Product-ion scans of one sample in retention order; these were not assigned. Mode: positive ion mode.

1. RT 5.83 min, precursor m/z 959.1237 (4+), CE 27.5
Strong, 20-100%: m/z 310.283	309.279
Medium, 5-20%: m/z 2655.857	2367.108	2266.227	347.437	313.538

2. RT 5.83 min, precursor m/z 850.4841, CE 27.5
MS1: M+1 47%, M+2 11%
Strong, 20-100%: m/z 782.500
Medium, 5-20%: m/z 184.074	133.087	91.952	89.060
Weak, 0-5%: m/z 439.105	309.279	301.786	148.950	86.944

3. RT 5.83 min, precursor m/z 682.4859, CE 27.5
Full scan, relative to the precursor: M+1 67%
Strong, 20-100%: m/z 682.489	91.949
Medium, 5-20%: m/z 588.784	410.683	317.248

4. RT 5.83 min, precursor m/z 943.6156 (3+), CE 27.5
Strong, 20-100%: m/z 309.279
Medium, 5-20%: m/z 1967.444	947.774	508.562	389.471	358.357	349.244	310.284	307.265	248.111	225.391

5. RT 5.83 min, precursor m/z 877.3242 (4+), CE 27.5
Strong, 20-100%: m/z 309.279
Medium, 5-20%: m/z 3361.044	2531.306	776.482	530.975	310.281	244.226

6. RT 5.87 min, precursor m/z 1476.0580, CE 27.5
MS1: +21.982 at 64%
Strong, 20-100%: m/z 480.279	355.273	355.014	316.819	195.831	126.023

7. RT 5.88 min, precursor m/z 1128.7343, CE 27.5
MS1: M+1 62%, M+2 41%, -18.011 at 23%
Strong, 20-100%: m/z 953.667	775.326	764.836	727.937	721.400	665.328	609.275	553.944	535.415	461.219	434.771	389.975	91.952
Medium, 5-20%: m/z 153.160	89.060

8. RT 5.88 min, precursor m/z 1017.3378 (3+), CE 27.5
Strong, 20-100%: m/z 309.280
Medium, 5-20%: m/z 1509.860	772.037	507.385	310.282	238.328	237.420

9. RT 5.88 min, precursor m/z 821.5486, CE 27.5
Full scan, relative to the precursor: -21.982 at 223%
Strong, 20-100%: m/z 675.861	638.483	309.280	184.074	91.952	89.060
Medium, 5-20%: m/z 265.288	158.034	130.919	130.079

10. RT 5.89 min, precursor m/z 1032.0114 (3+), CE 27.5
Strong, 20-100%: m/z 309.279
Medium, 5-20%: m/z 2845.024	508.253	310.283	248.730

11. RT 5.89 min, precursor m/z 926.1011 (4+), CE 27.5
Strong, 20-100%: m/z 310.282	309.280
Medium, 5-20%: m/z 3671.842	1600.255	1440.859	1162.501	1073.543	955.811	673.081	425.374	409.298	337.490

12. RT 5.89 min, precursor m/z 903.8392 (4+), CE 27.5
Strong, 20-100%: m/z 309.280
Medium, 5-20%: m/z 2801.898	1717.850	1101.956	962.772	809.131	436.661	394.224	381.050	310.283

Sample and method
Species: Mus musculus
Acquired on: Thermo Q Exactive Orbitrap
Study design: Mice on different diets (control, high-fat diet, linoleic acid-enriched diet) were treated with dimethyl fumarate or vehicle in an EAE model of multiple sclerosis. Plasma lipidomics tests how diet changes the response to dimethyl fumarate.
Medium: linoleic acid-enriched diet
Treatment: dimethyl fumarate
Material: blood plasma
Run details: chromatography: Reversed phase; Thermo Acclaim C30 (150 x 2.1mm,3um)
Data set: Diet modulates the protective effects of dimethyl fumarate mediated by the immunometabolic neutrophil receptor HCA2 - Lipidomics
